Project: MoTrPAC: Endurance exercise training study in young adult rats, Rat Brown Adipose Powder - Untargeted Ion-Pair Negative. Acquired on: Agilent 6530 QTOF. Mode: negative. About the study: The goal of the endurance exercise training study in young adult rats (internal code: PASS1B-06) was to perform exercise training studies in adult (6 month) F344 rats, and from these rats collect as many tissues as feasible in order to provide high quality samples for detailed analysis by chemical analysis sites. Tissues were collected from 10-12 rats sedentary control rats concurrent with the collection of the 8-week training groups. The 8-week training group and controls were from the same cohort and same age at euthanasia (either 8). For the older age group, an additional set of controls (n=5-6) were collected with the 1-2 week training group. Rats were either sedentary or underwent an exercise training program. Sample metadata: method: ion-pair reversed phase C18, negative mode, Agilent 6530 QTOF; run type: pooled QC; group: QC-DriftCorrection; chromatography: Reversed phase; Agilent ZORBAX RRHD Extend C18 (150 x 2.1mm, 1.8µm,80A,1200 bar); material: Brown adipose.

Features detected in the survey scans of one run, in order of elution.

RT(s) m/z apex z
409 679.011 3.4e3 -
409 504.988 2.8e3 -
409 580.980 2.1e3 -
410 305.056 7.8e3 -
410 349.082 7.0e3 -
410 379.039 6.1e3 -
410 457.003 6.0e3 -
410 439.029 5.2e3 -
410 611.043 5.0e3 -
410 543.077 4.9e3 -
410 524.971 4.8e3 -
410 445.050 4.8e3 -
410 313.004 4.3e3 -
410 352.957 3.5e3 -
410 513.018 3.4e3 -
410 385.052 3.3e3 -
410 387.058 3.0e3 -
410 561.050 2.8e3 -
410 1024.039 2.8e3 -
410 499.052 2.8e3 -
410 311.073 2.7e3 -
410 220.979 2.5e3 -
410 319.017 2.1e3 -
411 261.029 6.6e3 -
411 218.982 5.2e3 -
411 265.004 4.4e3 -
411 185.044 3.7e3 -
411 318.077 3.0e3 -
412 536.006 3.4e3 -
414 1000.991 7.7e3 -
414 982.016 5.2e3 -
414 629.014 5.1e3 -
414 943.078 4.2e3 -
414 1063.019 3.5e3 -
415 422.963 2.4e3 -
416 734.998 3.8e3 -
419 465.983 3.0e3 -
419 484.011 2.3e3 -
420 78.960 9.2e3 -
420 259.022 6.7e3 -
420 110.985 6.5e3 -
420 365.000 4.6e3 -
420 304.982 3.5e3 -
420 446.097 3.2e3 -
420 382.049 3.0e3 -
420 560.005 2.7e3 -
420 955.973 2.5e3 -
420 354.061 2.5e3 -
420 178.885 2.4e3 -
420 308.928 2.3e3 -
421 432.980 4.9e3 -
421 255.984 3.6e3 -
421 346.296 3.5e3 -
422 290.961 5.4e3 -
422 350.107 4.1e3 -
422 390.932 3.4e3 -
422 368.154 3.3e3 -
422 438.991 3.2e3 -
422 454.960 2.9e3 -
422 1051.945 2.7e3 -
422 335.012 2.5e3 -
422 472.936 2.3e3 -
423 253.009 5.6e3 -
423 372.960 4.9e3 -
423 356.994 4.6e3 -
423 274.991 4.3e3 -
423 296.973 3.5e3 -
423 100.934 3.3e3 -
424 350.978 7.8e3 -
424 96.970 7.8e3 -
424 398.982 7.0e3 -
424 401.022 2.3e3 -
424 311.014 2.2e3 -
425 276.941 5.9e3 -
425 358.948 5.8e3 -
425 229.012 5.5e3 -
425 305.023 5.3e3 -
425 516.955 4.0e3 -
425 514.981 3.2e3 -
425 598.959 3.0e3 -
425 556.969 3.0e3 -
425 386.984 2.5e3 -
425 242.965 2.5e3 -
425 394.958 2.2e3 -
426 423.026 7.2e3 -
426 480.986 5.4e3 -
426 456.995 3.1e3 -
426 522.963 2.9e3 -
426 99.926 2.7e3 -
426 476.951 2.5e3 -
426 469.025 2.5e3 -
427 505.000 6.9e3 -
427 132.924 5.8e3 -
427 498.984 5.2e3 -
427 463.011 5.1e3 -
427 387.025 4.9e3 -
427 474.967 4.3e3 -
427 119.947 3.9e3 -
427 115.921 3.7e3 -
427 400.979 3.1e3 -
